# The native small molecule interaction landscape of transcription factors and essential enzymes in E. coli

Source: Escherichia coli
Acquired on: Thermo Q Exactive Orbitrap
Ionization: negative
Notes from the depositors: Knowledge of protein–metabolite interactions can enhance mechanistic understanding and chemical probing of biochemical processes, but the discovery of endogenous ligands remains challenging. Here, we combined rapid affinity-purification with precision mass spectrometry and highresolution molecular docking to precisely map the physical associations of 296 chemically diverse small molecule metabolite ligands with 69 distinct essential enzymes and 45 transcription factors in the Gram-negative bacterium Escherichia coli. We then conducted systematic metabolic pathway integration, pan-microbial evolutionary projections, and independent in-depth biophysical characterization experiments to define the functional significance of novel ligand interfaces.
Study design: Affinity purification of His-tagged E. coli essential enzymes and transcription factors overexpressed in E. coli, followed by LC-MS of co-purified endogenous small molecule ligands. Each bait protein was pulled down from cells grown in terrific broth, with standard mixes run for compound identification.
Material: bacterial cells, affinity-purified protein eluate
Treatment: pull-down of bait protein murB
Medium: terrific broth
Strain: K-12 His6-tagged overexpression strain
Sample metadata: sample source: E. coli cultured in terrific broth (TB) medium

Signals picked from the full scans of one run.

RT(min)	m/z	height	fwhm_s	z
0.64	171.977	1.1e4	15	-
0.66	208.934	1.3e4	23	-
0.68	118.931	4.5e4	50	-
0.68	161.912	4.4e4	50	-
0.68	290.893	1.4e4	41	-
0.68	237.149	9.7e3	14	-
0.68	181.122	9.5e3	30	-
0.68	297.170	8.9e3	13	-
0.70	142.899	1.1e4	12	-
0.72	146.992	1.6e4	23	-
0.72	285.271	1.4e4	26	-
0.72	313.165	1.2e4	12	-
0.75	284.867	1.5e4	44	-
0.75	237.113	1.1e4	18	-
0.75	180.066	1.0e4	9	-
0.75	170.118	1.0e4	17	-
0.77	130.094	9.3e3	6	-
0.79	297.134	1.2e4	42	-
0.79	236.173	1.1e4	19	-
0.79	145.040	9.8e3	8	-
0.83	170.995	1.3e4	42	-
0.83	311.295	1.1e4	12	-
0.85	241.976	3.6e4	17	-
0.89	151.006	5.2e4	7	-
0.91	297.119	1.2e5	5	-
0.91	118.997	8.8e4	5	-
0.91	168.980	7.8e4	5	-
0.91	253.002	7.1e4	5	-
0.91	180.980	6.9e4	5	-
0.91	226.986	6.6e4	7	-
0.93	253.092	1.2e5	6	-
0.93	171.029	1.2e5	5	-
0.93	311.134	1.0e5	6	-
0.93	309.119	9.6e4	5	-
0.93	313.150	9.4e4	6	-
0.93	189.003	8.9e4	5	-
0.93	290.994	8.7e4	5	-
0.93	114.018	8.1e4	11	-
0.93	140.034	7.4e4	6	-
0.95	215.055	1.3e5	5	-
0.95	185.044	1.3e5	7	-
0.95	105.000	1.3e5	5	-
0.95	245.066	1.2e5	5	-
0.95	221.066	1.2e5	6	-
0.95	226.800	1.2e5	5	-
0.95	259.082	1.1e5	6	-
0.95	128.034	1.1e5	8	-
0.95	111.007	1.1e5	9	-
0.95	124.003	1.1e5	6	-
0.95	229.071	1.0e5	7	-
0.95	124.039	9.0e4	6	-
0.95	295.818	8.3e4	7	-
0.95	181.013	8.3e4	6	-
0.95	166.050	8.2e4	5	-
0.95	323.134	8.1e4	5	-
0.95	136.039	7.2e4	5	-
0.95	355.160	6.7e4	5	-
0.97	293.124	1.3e5	6	-
0.97	245.103	1.3e5	6	-
0.97	134.046	1.2e5	9	-
0.97	204.062	1.2e5	5	-
0.97	167.034	1.1e5	6	-
0.97	147.065	1.1e5	9	-
0.97	169.049	1.1e5	7	-
0.97	182.081	1.1e5	5	-
0.97	275.113	1.1e5	5	-
0.97	216.087	1.0e5	6	-
0.97	243.087	1.0e5	6	-
0.97	228.087	1.0e5	5	-
0.97	213.076	9.5e4	7	-
0.97	369.176	8.7e4	6	-
0.97	248.973	8.5e4	8	-
0.99	273.134	1.0e5	6	-
0.99	243.123	1.0e5	8	-
0.99	289.129	9.8e4	5	-
0.99	154.086	8.9e4	8	-
0.99	201.112	8.6e4	8	-
0.99	229.107	7.6e4	7	-
1.01	165.055	1.2e5	8	-
1.03	243.160	1.2e5	5	-
1.03	152.977	1.0e5	5	-
1.07	438.860	1.3e5	20	-
1.09	389.913	1.3e5	6	-
1.09	536.842	1.3e5	6	-
1.11	1090.138	1.3e5	7	-
1.11	1078.644	1.3e5	9	-
1.11	124.982	1.2e5	14	-
1.11	840.757	1.2e5	7	-
1.11	444.895	1.1e5	8	-
1.13	838.722	1.1e5	7	-
1.15	470.871	1.3e5	12	-
1.17	471.837	1.2e5	8	-
1.17	617.772	9.5e4	12	-
1.19	743.732	1.2e5	6	-
1.19	882.679	1.2e5	6	-
1.19	450.344	1.2e5	6	-
1.19	378.885	1.1e5	7	-
1.19	816.708	1.0e5	13	-
1.21	405.843	1.3e5	13	-
1.21	319.876	1.2e5	7	-
1.21	125.899	1.2e5	11	-
1.21	132.899	8.4e4	13	-
1.21	989.650	7.4e4	6	-
1.23	203.986	8.6e4	13	-
1.27	253.927	8.3e4	13	-
1.27	397.863	5.3e4	10	-
1.27	494.802	4.8e4	12	-
1.27	403.887	4.7e4	11	-
1.29	137.890	5.5e4	14	-
1.29	305.919	5.5e4	12	-
1.29	127.896	5.0e4	25	-
1.30	199.954	7.9e4	10	-
1.30	372.858	7.1e4	13	-
1.30	119.034	5.4e4	67	-
1.30	350.839	4.2e4	20	-
1.32	260.892	7.9e4	18	-
1.32	131.070	7.7e4	355	-
1.32	145.086	5.9e4	169	-
1.32	340.876	3.8e4	18	-
1.34	390.831	6.3e4	16	-
1.34	456.803	4.4e4	13	-
1.34	163.014	4.0e4	11	-
1.36	135.065	1.1e5	78	-
1.36	179.091	4.1e4	15	-
1.36	308.898	3.1e4	6	-
1.38	284.867	9.0e4	33	-
1.38	147.029	6.5e4	30	-
1.42	244.874	9.2e4	39	-
1.42	219.087	5.4e4	24	-
1.42	167.037	3.3e4	29	-
1.42	122.031	2.6e4	307	-
1.44	133.049	8.4e4	39	-
1.44	164.894	2.8e4	61	-
1.47	178.902	1.2e5	49	-
1.47	125.899	8.9e4	16	-
1.47	116.070	3.9e4	200	-
1.47	198.076	3.3e4	21	-
1.47	171.019	3.0e4	328	-
1.49	245.102	5.5e4	20	-
1.49	247.082	3.4e4	20	-
1.49	330.999	2.9e4	301	-
1.49	242.066	2.7e4	16	-
1.49	275.113	2.6e4	15	-
1.49	723.737	2.3e4	10	-
1.49	146.044	1.9e4	6	-
1.53	217.071	5.1e4	21	-
1.53	158.934	2.2e4	30	-
1.53	287.113	2.0e4	13	-
1.55	259.118	4.6e4	26	-
1.55	200.055	4.2e4	27	-
1.55	261.134	4.2e4	11	-
1.55	257.103	3.7e4	28	-
1.55	241.976	2.6e4	15	-
1.55	214.832	2.3e4	9	-
1.55	228.087	2.2e4	11	-
1.57	215.092	1.3e5	34	-
1.57	170.081	1.1e5	23	-
1.57	277.129	1.1e5	14	-
1.57	125.899	9.0e4	9	-
1.57	198.040	6.9e4	18	-
1.57	203.055	4.2e4	25	-
1.57	248.973	3.6e4	28	-
1.57	202.071	2.5e4	19	-
1.57	229.071	2.5e4	23	-
1.57	235.118	2.4e4	13	-
1.57	253.144	2.3e4	5	-
1.57	169.848	2.2e4	14	-
1.57	135.970	2.0e4	10	-
1.57	190.980	2.0e4	137	-
1.57	215.055	1.9e4	9	-
1.57	241.071	1.8e4	13	-
1.59	156.920	5.4e4	59	-
1.59	289.129	4.8e4	25	-
1.59	126.091	4.0e4	20	-
1.59	168.029	3.0e4	20	-
1.59	145.013	1.9e4	6	-
1.61	228.123	2.4e4	9	-
1.61	239.059	1.9e4	8	-
1.61	139.050	1.7e4	10	-
1.63	195.065	1.9e4	6	-
1.65	152.034	4.8e4	30	-
1.65	384.875	2.1e4	29	-
1.65	116.938	1.7e4	10	-
1.67	882.681	2.4e4	15	-
1.67	826.735	1.7e4	20	-
1.70	695.764	1.6e4	8	-
1.72	174.949	1.8e4	64	-
1.72	124.982	1.7e4	9	-
1.72	152.070	1.7e4	17	-
1.72	324.914	1.6e4	6	-
1.72	368.383	1.5e4	9	-
1.74	192.960	3.0e4	287	-
1.74	401.327	2.5e4	287	-
1.74	1089.635	2.0e4	10	-
1.74	214.942	1.9e4	15	-
1.78	239.059	1.6e4	9	-
1.80	163.039	3.9e4	387	-
1.80	113.034	3.0e4	329	-
1.80	225.185	2.1e4	196	-
1.80	417.861	1.8e4	15	-
1.80	167.107	1.6e4	114	-
1.82	215.009	1.7e4	86	-
1.82	1056.649	1.6e4	10	-
1.84	675.769	1.6e4	8	-
1.86	112.998	3.4e4	327	-
1.86	149.080	1.3e4	6	-
1.86	710.748	1.2e4	10	-
1.91	331.283	2.3e4	283	-
1.91	207.102	1.7e4	69	-
1.91	233.190	1.6e4	109	-
1.93	306.859	2.6e4	86	-
1.93	223.118	1.5e4	26	-
1.93	116.024	1.2e4	10	-
1.93	223.097	1.2e4	15	-
1.97	214.908	2.8e4	88	-
1.97	197.902	1.5e4	40	-
1.97	281.139	1.1e4	14	-
2.01	283.191	1.9e4	136	-
2.01	242.883	1.5e4	53	-
2.01	673.765	1.5e4	12	-
2.01	355.340	1.4e4	10	-
2.01	946.663	1.4e4	15	-
2.01	135.080	1.0e4	8	-
2.04	281.160	1.4e4	78	-
2.04	132.065	1.3e4	13	-
2.06	281.878	3.2e4	88	-
2.06	408.854	2.1e4	31	-
2.06	284.898	1.7e4	44	-
2.08	416.842	4.4e4	42	-
2.08	240.887	3.8e4	83	-
2.08	456.834	2.7e4	47	-
2.08	182.930	2.3e4	46	-
2.08	562.798	2.2e4	32	-
2.08	346.852	2.2e4	91	-
2.08	840.698	1.9e4	23	-
2.08	640.780	1.3e4	15	-
2.08	649.761	1.2e4	9	-
2.10	244.905	1.1e5	36	-
2.10	178.933	7.5e4	36	-
2.10	350.870	5.7e4	41	-
2.10	138.940	3.5e4	29	-
2.10	280.880	2.9e4	87	-
2.10	628.770	2.1e4	29	-
2.10	375.869	1.6e4	15	-
2.10	176.894	1.5e4	40	-
2.10	225.076	1.3e4	22	-
2.10	309.170	1.2e4	14	-
2.12	204.912	7.6e4	29	-
2.12	200.941	1.9e4	35	-
2.12	188.100	1.4e4	9	-
2.14	197.987	1.2e4	46	-
2.14	145.013	1.1e4	22	-
2.16	116.958	4.0e4	53	-
2.16	522.806	2.3e4	50	-
2.16	214.189	1.2e4	8	-
2.16	686.729	1.1e4	10	-
2.16	282.875	1.1e4	12	-
2.18	156.951	1.5e4	19	-
2.21	310.877	5.4e4	44	-
2.21	200.894	2.4e4	67	-
2.21	160.948	1.6e4	37	-
2.21	215.055	1.2e4	12	-
2.23	558.781	1.6e4	51	-
2.23	231.175	1.5e4	51	-
2.23	236.173	1.1e4	18	-
2.25	201.149	1.3e4	58	-
2.25	145.040	1.2e4	17	-
2.27	130.925	2.5e4	79	-
2.27	192.925	1.9e4	82	-
2.27	174.946	1.8e4	119	-
2.27	146.992	1.5e4	19	-
2.27	208.934	1.1e4	15	-
2.29	215.905	4.1e4	84	-
2.29	163.024	1.2e4	19	-
2.31	452.817	2.0e4	85	-
2.31	150.063	1.5e4	79	-
2.31	134.922	1.4e4	44	-
2.33	270.812	5.2e4	225	-
2.33	149.080	1.4e4	29	-
2.33	282.948	1.1e4	27	-
2.33	134.023	1.1e4	23	-
2.36	221.118	1.3e4	42	-
2.36	153.966	9.5e3	8	-
2.38	313.165	9.8e3	10	-
2.40	402.006	1.4e4	19	-
2.40	1381.968	1.4e4	53	-
2.40	186.084	1.3e4	24	-
2.40	281.139	1.1e4	31	-
2.42	178.071	4.2e4	85	-
2.42	168.019	1.1e4	13	-
2.44	172.974	1.1e4	10	-
2.46	193.923	1.8e4	69	-
2.46	137.096	1.6e4	45	-
2.48	233.924	1.2e4	18	-
2.48	143.914	1.2e4	14	-
2.51	168.910	1.5e4	51	-
2.51	223.118	1.1e4	19	-
2.53	386.845	2.2e4	78	-
2.53	193.107	1.1e4	14	-
2.55	149.933	1.8e4	60	-
2.55	492.808	1.4e4	51	-
2.55	170.899	9.3e3	12	-
2.57	145.040	1.3e4	17	-
2.57	205.086	1.1e4	18	-
2.57	298.247	1.1e4	35	-
2.57	186.157	1.1e4	38	-
2.57	121.069	1.1e4	10	-
2.57	132.995	1.0e4	15	-
2.59	120.081	1.3e4	29	-
2.59	251.128	1.2e4	23	-
2.59	405.286	9.5e3	12	-
2.63	321.870	1.7e4	82	-
2.65	341.288	1.9e4	170	-
2.65	186.121	1.3e4	22	-
2.65	188.100	1.3e4	35	-
2.68	269.176	1.4e4	29	-
2.72	181.050	1.7e4	113	-
2.72	149.096	1.2e4	59	-
2.74	320.873	1.4e4	64	-
2.74	109.941	1.2e4	32	-
2.76	201.040	1.1e4	9	-
2.76	216.903	9.5e3	5	-
2.78	148.039	1.1e4	14	-
2.78	214.189	1.1e4	41	-
2.80	172.974	1.2e4	14	-
2.80	282.875	1.1e4	12	-
2.85	118.050	2.8e4	87	-
2.85	355.340	1.3e4	58	-
2.85	134.060	1.3e4	14	-
2.85	249.098	1.1e4	14	-
2.85	129.029	1.1e4	10	-
2.85	200.136	1.0e4	17	-
2.87	162.076	2.5e4	307	-
2.87	297.959	1.4e4	71	-
2.87	241.071	1.3e4	26	-
2.87	134.024	1.1e4	33	-
2.87	269.176	9.5e3	8	-
2.89	242.212	1.5e4	21	-
2.89	110.035	1.3e4	13	-
2.89	161.063	1.2e4	22	-
2.89	116.024	1.2e4	44	-
2.89	251.128	1.0e4	13	-
2.91	125.899	2.5e4	19	-
2.95	233.924	1.5e4	15	-
2.95	204.087	1.3e4	29	-
2.95	182.045	1.3e4	12	-
2.95	227.986	1.1e4	6	-
2.98	146.081	3.3e4	343	-
2.98	285.271	1.3e4	26	-
3.04	157.032	3.9e4	18	-
3.04	226.108	1.8e4	41	-
3.04	300.018	1.7e4	31	-
3.04	286.002	1.6e4	45	-
3.04	166.022	1.5e4	33	-
3.04	281.139	1.4e4	29	-
3.04	201.039	1.3e4	13	-
3.04	263.113	1.2e4	9	-
3.04	157.013	1.1e4	22	-
3.04	176.894	1.1e4	27	-
3.06	269.078	2.9e4	19	-
3.06	210.040	1.6e4	18	-
3.06	174.949	1.4e4	10	-
3.06	249.097	1.2e4	21	-
3.06	107.049	9.9e3	10	-
3.08	234.932	1.1e4	12	-
3.08	197.987	1.1e4	14	-
3.08	251.128	1.1e4	8	-
3.10	209.154	1.3e4	85	-
3.10	110.035	1.2e4	17	-
3.10	193.107	1.1e4	18	-
3.12	153.966	1.1e4	21	-
3.15	125.899	3.8e4	13	-
3.15	117.045	1.7e4	114	-
3.17	114.055	3.1e4	345	-
3.17	201.149	1.3e4	10	-
3.17	154.013	1.2e4	15	-
3.17	231.123	1.2e4	8	-
3.19	261.098	1.7e4	36	-
3.19	186.084	1.4e4	33	-
3.19	149.079	1.3e4	26	-
3.21	144.054	1.2e4	12	-
3.23	247.170	2.7e4	56	-
3.23	239.059	1.5e4	77	-
3.25	224.077	3.6e4	18	-
3.25	402.006	1.3e4	40	-
3.25	116.042	1.3e4	8	-
3.27	240.124	1.7e4	15	-
3.30	215.111	4.5e4	28	-
3.30	193.050	1.4e4	19	-
3.30	174.949	1.4e4	20	-
3.30	157.013	1.2e4	8	-
3.30	148.039	1.1e4	15	-
3.32	170.045	4.4e4	41	-
3.32	123.007	3.5e4	361	-
3.32	149.951	2.5e4	139	-
3.34	125.899	5.8e4	20	-
3.34	153.018	2.5e4	233	-
3.34	180.066	2.1e4	201	-
3.34	237.087	1.8e4	8	-
3.34	258.134	1.7e4	26	-
